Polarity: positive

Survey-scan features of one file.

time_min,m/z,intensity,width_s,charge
15.51,555.557,3.2e1,4,-
15.51,597.608,3.2e1,7,-
15.51,623.624,3.1e1,11,-
15.51,486.497,1.8e1,3,-
15.52,548.521,8.0e1,4,-
15.52,646.621,5.1e1,20,-
15.52,651.654,2.7e1,7,-
15.53,608.604,7.2e1,9,-
15.53,572.524,4.7e1,10,-
15.53,313.911,2.4e1,8,-
15.53,114.015,2.2e1,16,-
15.53,596.601,5.6e1,6,-
15.53,630.586,4.1e1,2,-
15.53,635.631,3.0e1,4,-
15.53,663.647,2.8e1,4,-
15.54,482.471,3.7e1,7,-
15.54,563.543,3.3e1,5,-
15.54,589.547,3.1e1,7,-
15.54,645.618,2.6e1,8,-
15.54,456.463,2.3e1,7,-
15.54,226.949,1.8e1,6,-
15.55,573.513,2.4e1,3,-
15.55,117.959,2.2e1,8,-
15.56,536.515,8.4e1,15,-
15.56,614.559,3.8e1,4,1
15.56,523.507,3.4e1,10,-
15.56,619.603,3.2e1,4,-
15.56,601.555,2.8e1,10,-
15.57,520.487,6.5e1,13,-
15.57,243.883,5.5e1,10,-
15.57,577.557,3.9e1,3,-
15.57,658.621,3.7e1,4,-
15.57,165.990,3.6e1,16,-
15.57,587.546,3.0e1,5,-
15.57,516.448,2.3e1,6,-
15.57,640.602,2.0e1,2,-
15.58,636.641,6.4e1,8,-
15.58,512.514,6.3e1,52,-
15.58,602.560,6.1e1,15,-
15.58,506.470,5.0e1,7,-
15.58,662.665,4.4e1,5,-
15.58,468.457,3.5e1,8,-
15.58,535.507,3.5e1,6,-
15.58,698.660,2.2e1,4,-
15.58,675.660,2.2e1,7,-
15.58,466.430,2.1e1,3,-
15.58,183.964,1.9e1,4,-
15.58,515.365,1.7e1,4,-
15.58,606.593,7.7e1,16,-
15.58,574.538,6.0e1,7,-
15.58,605.579,4.8e1,7,-
15.58,495.477,2.8e1,4,-
15.58,245.885,2.3e1,7,-
15.58,656.622,2.3e1,4,-
15.59,145.957,6.5e1,20,-
15.59,565.548,5.5e1,8,-
15.59,563.535,5.1e1,25,-
15.59,142.986,4.3e1,7,-
15.59,635.633,4.1e1,3,-
15.59,652.656,3.3e1,4,-
15.59,492.465,2.5e1,5,-
15.60,546.502,4.6e1,5,-
15.60,690.690,2.9e1,6,-
15.60,284.915,2.7e1,4,-
15.60,684.637,2.2e1,8,-
15.61,579.570,4.9e1,4,-
15.61,525.518,3.9e1,5,-
15.61,505.251,2.8e1,9,-
15.61,702.687,2.5e1,4,-
15.61,486.501,1.8e1,7,-
15.61,490.445,1.6e1,6,-
15.62,588.545,6.7e1,6,-
15.62,480.455,3.7e1,10,1
15.62,692.704,2.8e1,8,-
15.62,599.400,2.7e1,5,-
15.62,103.958,2.4e1,7,-
15.62,659.640,1.9e1,5,-
15.63,606.601,8.4e1,3,-
15.63,562.524,7.9e1,5,-
15.63,508.480,7.0e1,5,-
15.63,560.513,6.2e1,13,-
15.63,650.654,4.5e1,12,1
15.63,549.521,4.0e1,11,-
15.63,617.416,3.8e1,5,-
15.63,492.454,3.2e1,7,-
15.63,547.502,2.4e1,10,-
15.63,143.064,2.2e1,4,-
15.63,499.496,2.1e1,5,-
15.64,582.589,7.2e1,3,-
15.64,141.983,7.1e1,4,-
15.64,610.615,6.7e1,10,-
15.64,633.621,3.6e1,4,-
15.64,541.545,3.4e1,4,-
15.64,556.580,2.4e1,5,-
15.64,113.965,2.0e1,6,-
15.64,636.634,6.4e1,5,-
15.64,646.630,5.4e1,22,-
15.64,648.632,5.0e1,4,-
15.64,551.529,5.0e1,14,-
15.64,521.492,2.5e1,30,-
15.65,590.569,8.9e1,6,-
15.65,494.468,4.9e1,8,-
15.65,611.633,3.4e1,3,-
15.65,115.963,3.3e1,17,-
15.65,656.612,3.3e1,6,-
15.66,662.648,5.4e1,12,-
15.66,532.479,4.6e1,7,-
15.66,658.633,3.7e1,3,-
15.66,690.667,3.4e1,4,-
15.66,383.275,2.6e1,5,-
15.66,675.660,2.6e1,3,-
15.66,514.528,2.5e1,5,-
15.67,589.557,3.4e1,4,-
15.67,542.553,3.2e1,4,-
15.67,165.987,2.5e1,3,-
15.67,313.905,1.8e1,3,-
15.68,534.496,7.0e1,4,-
15.68,638.645,4.3e1,6,-
15.68,586.527,3.9e1,4,-
15.68,635.617,3.3e1,5,-
15.68,702.675,3.0e1,10,-
15.68,545.464,2.0e1,4,-
15.69,548.515,8.0e1,8,-
15.69,498.499,4.8e1,12,-
15.69,623.626,3.9e1,4,-
15.69,513.525,2.1e1,4,-
15.69,144.982,8.3e1,27,-
15.69,593.584,4.3e1,2,-
15.69,482.464,4.0e1,4,-
15.69,597.612,3.2e1,4,-
15.69,511.510,2.8e1,7,-
15.70,384.347,8.8e1,8,-
15.70,526.526,7.0e1,14,-
15.70,508.488,5.9e1,5,1
15.70,506.472,4.3e1,9,-
15.70,571.393,3.7e1,4,-
15.70,528.542,3.3e1,8,-
15.71,510.496,7.9e1,8,-
15.71,574.540,7.0e1,4,-
15.71,518.468,3.7e1,11,-
15.71,504.447,2.2e1,6,-
15.72,604.572,8.5e1,4,-
15.72,534.505,6.3e1,4,-
15.72,498.503,5.0e1,9,-
15.72,609.607,3.3e1,4,-
15.72,690.688,3.0e1,8,-
15.72,617.594,2.9e1,6,-
15.73,594.591,8.9e1,15,-
15.73,496.483,6.1e1,53,-
15.73,553.554,5.7e1,6,-
15.73,561.525,3.3e1,6,-
15.73,523.513,3.1e1,4,-
15.73,579.288,2.9e1,9,-
15.73,640.581,2.9e1,4,-
15.74,522.496,7.3e1,6,-
15.74,510.503,6.7e1,7,-
15.74,610.631,5.8e1,5,-
15.74,621.616,4.6e1,9,-
15.74,563.544,4.2e1,4,-
15.74,603.572,3.7e1,4,-
15.74,674.669,2.8e1,4,-
15.74,688.659,2.7e1,5,-
15.75,650.648,5.4e1,8,-
15.75,674.655,4.7e1,10,-
15.75,635.631,3.8e1,8,-
15.75,143.066,2.9e1,11,-
15.75,647.614,2.6e1,4,-
15.75,600.552,4.6e1,23,-
15.75,664.674,4.4e1,9,-
15.75,532.483,4.4e1,3,-
15.75,570.588,3.8e1,8,-
15.75,573.393,2.5e1,6,-
15.76,660.641,5.5e1,13,-
15.76,628.579,4.3e1,11,-
15.76,313.900,1.6e1,4,-
15.77,588.543,6.7e1,10,1
15.77,567.569,5.5e1,16,-
15.77,525.522,4.6e1,12,-
15.77,547.486,2.7e1,4,-
15.77,245.882,2.3e1,7,-
15.77,478.449,1.9e1,4,-
15.78,482.467,4.6e1,17,-
15.78,612.580,3.0e1,5,-
15.78,684.645,2.6e1,10,-
15.78,716.693,2.1e1,3,-
15.78,497.490,2.0e1,6,-
15.79,632.609,7.5e1,28,1
15.79,223.990,4.6e1,3,-
15.79,556.573,4.4e1,7,-
15.79,384.344,3.8e1,5,-
15.79,523.498,3.3e1,7,-
15.79,675.676,2.8e1,4,-
15.79,667.694,2.0e1,7,-
15.80,157.085,5.8e1,5,-
15.80,607.597,4.8e1,14,-
15.80,581.578,4.8e1,9,-
15.80,484.483,4.6e1,13,-
15.80,141.956,3.6e1,4,-
15.80,486.502,2.2e1,6,-
15.80,536.511,8.5e1,4,-
15.80,605.579,4.1e1,3,-
15.80,656.611,3.1e1,3,-
15.80,615.560,3.1e1,8,-
15.80,583.604,2.9e1,4,-
15.80,625.652,2.3e1,3,-
15.80,533.481,2.2e1,8,-
15.80,545.485,1.9e1,3,-
15.80,456.456,1.9e1,5,-
15.81,568.575,8.3e1,19,-
15.81,582.586,7.3e1,3,1
15.81,397.212,6.9e1,4,-
15.81,565.553,6.0e1,9,-
15.81,601.256,4.5e1,25,-
15.81,672.642,4.1e1,5,-
15.81,647.625,3.8e1,19,-
15.81,354.201,3.6e1,4,-
15.81,663.659,2.7e1,5,-
15.81,101.011,2.1e1,8,-
15.82,182.963,7.3e1,19,-
15.82,560.521,5.8e1,9,-
15.82,537.522,4.2e1,28,-
15.82,413.267,3.0e1,5,-
15.82,535.497,2.7e1,6,-
15.82,665.686,1.6e1,4,-
15.83,184.985,8.9e1,25,-
15.83,624.618,5.5e1,6,-
15.83,551.537,5.1e1,8,-
15.83,243.889,3.6e1,6,-
15.83,597.614,3.4e1,8,-
15.83,639.659,3.1e1,6,-
15.83,611.625,2.9e1,9,-
15.83,700.672,2.8e1,7,-
15.83,692.708,2.7e1,4,-
15.83,547.500,2.6e1,4,-
15.84,575.531,3.6e1,6,-
15.84,569.582,3.6e1,10,-
15.84,544.479,3.2e1,7,-
15.84,687.660,2.2e1,3,-
15.84,483.463,2.2e1,3,-
15.85,609.613,4.6e1,7,-
15.85,670.625,3.7e1,16,-
15.85,619.593,3.5e1,3,-
15.85,676.675,3.4e1,6,-
15.85,165.991,2.5e1,5,-
15.85,629.584,2.1e1,4,-
15.85,453.783,1.9e1,4,-
15.86,645.606,2.9e1,8,-
15.86,548.521,7.9e1,7,-
15.86,646.619,7.2e1,13,-
15.86,140.992,5.9e1,7,-
15.86,572.517,4.4e1,3,-
15.86,730.703,1.6e1,10,-
15.87,636.634,6.4e1,15,-
15.87,539.531,4.9e1,6,-
15.87,427.332,2.6e1,4,-
15.87,673.625,1.9e1,3,-
15.87,693.686,1.7e1,4,-
15.87,557.585,1.6e1,5,-
15.88,540.547,8.1e1,15,-
15.88,510.499,7.3e1,12,-
15.88,633.612,3.2e1,4,-
15.88,142.988,3.2e1,7,-
15.88,561.511,2.7e1,5,-
15.89,522.502,7.8e1,27,-
15.89,711.462,7.3e1,5,-
15.89,624.634,6.2e1,7,-
15.89,674.650,4.4e1,3,-
15.89,649.659,4.2e1,4,-
15.89,223.988,4.1e1,15,-
15.89,631.601,2.8e1,3,-
15.89,702.686,2.2e1,3,-
15.90,524.513,8.0e1,4,-
15.90,602.567,7.4e1,19,-
15.90,650.651,5.9e1,4,-
15.90,662.659,5.2e1,16,-
15.90,551.521,4.4e1,3,-
15.90,485.345,4.3e1,11,-
15.90,617.585,3.9e1,4,-
15.90,103.955,2.3e1,5,-
15.91,591.564,4.9e1,7,-
15.91,629.574,3.0e1,4,-
15.91,615.561,2.7e1,3,-
15.91,456.451,2.1e1,7,-
15.91,536.516,8.2e1,8,-
15.91,607.592,5.0e1,3,-
15.91,506.474,4.5e1,4,1
15.91,563.528,3.9e1,5,-
15.91,511.509,2.4e1,4,-
15.91,698.642,2.4e1,6,-
15.91,442.308,1.7e1,4,-
15.91,487.343,1.6e1,4,-
15.92,523.507,3.1e1,6,-
15.92,186.981,3.0e1,6,-
15.93,562.531,9.0e1,42,1
15.93,608.614,8.5e1,8,-
15.93,596.601,6.7e1,19,-
15.93,610.613,5.8e1,4,-
15.93,586.528,4.1e1,7,-
15.93,528.446,1.8e1,4,-
15.93,545.485,1.6e1,4,-
15.94,644.608,5.6e1,14,-
15.94,635.621,3.8e1,7,-
15.94,649.644,3.0e1,11,-
15.94,661.641,2.4e1,5,-
15.94,478.438,2.0e1,16,-
15.94,579.291,1.9e1,8,-
15.95,574.534,7.4e1,16,-
15.95,662.651,6.1e1,5,-
15.95,605.581,5.0e1,6,-
15.95,525.522,4.1e1,5,-
15.95,642.597,3.9e1,5,-
15.95,158.966,3.6e1,14,-
15.95,686.660,3.3e1,7,-
15.95,413.279,3.0e1,7,-
15.95,625.633,2.9e1,3,-
15.96,658.627,4.7e1,13,-
15.96,513.513,2.3e1,3,-
15.96,142.993,2.2e1,3,-
15.97,648.637,7.0e1,38,-
15.97,441.318,6.6e1,8,-
15.97,666.675,3.0e1,3,-
15.97,601.545,2.6e1,5,-
15.97,483.470,2.3e1,7,-
15.97,626.546,2.3e1,7,-
15.97,619.451,2.0e1,4,-
15.97,495.470,1.8e1,13,-
15.97,813.508,5.9e1,6,-
15.97,508.489,5.9e1,6,-
15.98,588.545,8.0e1,9,-
15.98,630.593,6.7e1,13,-
15.98,534.498,5.9e1,3,1
15.98,520.484,5.7e1,11,-
15.98,140.995,5.3e1,9,-
15.98,539.534,4.3e1,10,-
15.98,541.549,3.6e1,5,-
15.98,642.587,3.5e1,4,-
15.98,702.673,2.0e1,4,-
15.98,341.271,1.6e1,4,-
15.99,622.628,7.7e1,9,-
15.99,628.573,4.7e1,12,-
15.99,672.636,3.9e1,15,1
15.99,621.606,3.8e1,6,-
15.99,532.486,3.2e1,5,-
15.99,659.640,2.9e1,5,-
15.99,511.497,2.8e1,5,-
15.99,684.657,2.5e1,9,-
15.99,730.701,1.7e1,4,-
16.00,650.650,6.3e1,4,-
16.00,146.981,4.1e1,10,-
16.00,145.958,3.9e1,6,-
16.00,523.496,3.4e1,4,-
16.00,814.525,3.2e1,7,-
16.00,138.975,1.9e1,5,-
16.01,595.603,4.9e1,8,-
16.01,265.963,2.9e1,8,-
16.01,468.447,2.8e1,7,-
16.01,712.676,1.7e1,6,-
16.01,559.500,1.7e1,4,-
16.02,610.624,6.4e1,15,-
16.02,565.549,5.6e1,24,-
16.02,551.530,5.1e1,7,-
16.02,603.561,4.2e1,25,-
16.02,678.689,3.7e1,4,-
16.02,599.405,3.6e1,5,-
16.02,500.520,2.3e1,4,-
16.02,453.778,1.7e1,8,-
16.02,579.559,6.6e1,10,-
16.02,616.578,6.4e1,16,-
16.02,644.616,6.2e1,4,-
16.02,141.957,2.8e1,8,-
16.03,634.623,7.2e1,19,-
16.03,621.623,4.4e1,4,-
16.03,678.675,4.1e1,8,-
16.03,494.467,3.9e1,6,-
16.03,532.479,3.8e1,6,-
16.03,666.665,3.4e1,4,-
16.03,625.640,2.7e1,5,-
16.03,703.698,1.9e1,4,-
16.04,576.545,8.9e1,40,-
16.04,656.604,4.7e1,13,-
16.04,605.585,4.6e1,13,-
16.04,143.070,2.8e1,9,-
16.04,544.482,2.5e1,7,-
16.05,620.607,8.6e1,43,-
16.05,548.517,8.4e1,16,-
16.05,534.500,6.9e1,12,-
16.05,526.521,6.3e1,6,-
16.05,397.293,5.3e1,7,-
16.05,393.302,1.7e1,8,-
16.06,575.541,3.7e1,8,-
16.06,514.539,2.5e1,6,-
16.06,492.446,2.4e1,5,-
16.06,670.630,2.3e1,5,-
16.07,588.554,6.9e1,4,-
16.07,650.651,6.0e1,7,-
16.07,638.649,5.4e1,18,-
16.07,595.588,4.6e1,5,-
16.07,158.964,4.5e1,7,-
16.07,674.647,4.1e1,6,-
16.07,572.518,3.6e1,5,-
